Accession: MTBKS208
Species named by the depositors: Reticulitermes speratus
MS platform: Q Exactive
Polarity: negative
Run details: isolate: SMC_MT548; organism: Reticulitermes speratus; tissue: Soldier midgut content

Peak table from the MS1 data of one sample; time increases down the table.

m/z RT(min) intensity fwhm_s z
261.851 26.54 1.6e4 81 -
340.907 26.54 1.3e4 180 -
278.987 26.54 1.3e4 44 -
264.874 26.54 1.3e4 193 -
241.946 26.54 1.2e4 30 -
505.801 26.56 1.5e4 97 -
502.857 26.56 1.2e4 32 -
491.262 26.59 3.4e4 43 1
384.883 26.62 1.4e4 70 -
384.934 26.62 1.4e4 118 -
416.832 26.62 1.3e4 65 -
333.939 26.62 1.3e4 41 -
292.958 26.62 1.3e4 23 -
614.827 26.65 1.5e4 129 -
424.910 26.65 1.4e4 12 -
308.960 26.70 1.8e4 36 -
355.101 26.70 1.7e4 10 -
520.776 26.70 1.4e4 73 -
473.836 26.70 1.3e4 26 -
387.893 26.70 1.2e4 28 -
453.821 26.73 1.8e4 90 -
474.835 26.76 1.7e4 88 -
422.944 26.79 1.3e4 64 -
494.895 26.79 1.3e4 15 -
585.819 26.82 1.6e4 52 -
338.887 26.84 2.1e4 55 -
698.910 26.87 1.4e4 18 -
492.805 26.89 1.5e4 84 -
337.952 26.89 1.3e4 61 -
440.791 26.89 1.3e4 57 -
508.436 26.92 1.7e4 13 -
379.866 26.92 1.3e4 25 -
348.928 26.95 1.3e4 18 -
289.937 26.95 1.2e4 81 -
483.262 26.98 1.9e4 18 -
613.228 27.01 1.5e4 12 -
488.827 27.03 3.2e4 15 -
597.255 27.03 2.1e4 25 -
232.914 27.03 1.9e4 62 -
400.836 27.03 1.6e4 71 -
335.862 27.03 1.5e4 91 -
408.894 27.03 1.5e4 20 -
572.789 27.06 2.0e4 38 -
508.206 27.06 1.7e4 46 -
399.853 27.06 1.4e4 17 -
381.860 27.06 1.4e4 72 -
495.843 27.06 1.3e4 56 -
568.831 27.06 1.3e4 63 -
392.869 27.09 1.6e4 41 -
599.231 27.09 1.5e4 18 -
519.239 27.09 1.4e4 36 -
468.823 27.15 1.3e4 27 -
252.916 27.15 1.3e4 143 -
253.918 27.15 1.3e4 88 -
566.772 27.15 1.2e4 20 -
237.930 27.15 1.2e4 17 -
395.864 27.15 1.2e4 41 -
456.884 27.17 1.4e4 73 -
368.888 27.17 1.2e4 39 -
434.164 27.17 1.2e4 21 -
446.904 27.20 2.3e4 18 -
316.875 27.20 1.6e4 258 -
613.229 27.20 1.3e4 12 -
346.889 27.23 1.5e4 20 -
609.520 27.26 2.8e4 8 -
384.883 27.26 1.5e4 79 -
437.846 27.26 1.5e4 34 -
520.776 27.26 1.3e4 12 -
556.796 27.31 1.4e4 11 -
374.845 27.36 1.3e4 83 -
608.810 27.42 1.6e4 211 -
492.805 27.42 1.5e4 43 -
480.169 27.42 1.2e4 49 -
411.384 27.45 3.1e4 10 -
257.959 27.45 1.8e4 21 -
300.004 27.45 1.4e4 43 -
452.849 27.45 1.3e4 10 -
300.962 27.48 1.2e4 27 -
468.895 27.51 1.5e4 47 -
521.809 27.51 1.4e4 45 -
408.894 27.54 1.2e4 49 -
237.930 27.56 1.5e4 9 -
601.794 27.56 1.5e4 145 -
434.892 27.59 1.8e4 21 -
507.799 27.59 1.5e4 21 -
660.708 27.61 1.6e4 7 -
520.777 27.61 1.3e4 13 -
480.852 27.64 1.3e4 30 -
270.891 27.67 1.8e4 53 -
453.821 27.67 1.7e4 17 -
489.828 27.67 1.3e4 14 -
416.832 27.67 1.2e4 8 -
354.957 27.69 2.2e4 59 -
752.507 27.71 2.8e4 11 -
428.838 27.71 2.0e4 54 -
378.980 27.71 1.3e4 17 -
295.043 27.71 1.2e4 30 -
523.849 27.74 2.0e4 70 -
445.832 27.74 1.3e4 180 -
412.852 27.77 1.3e4 64 -
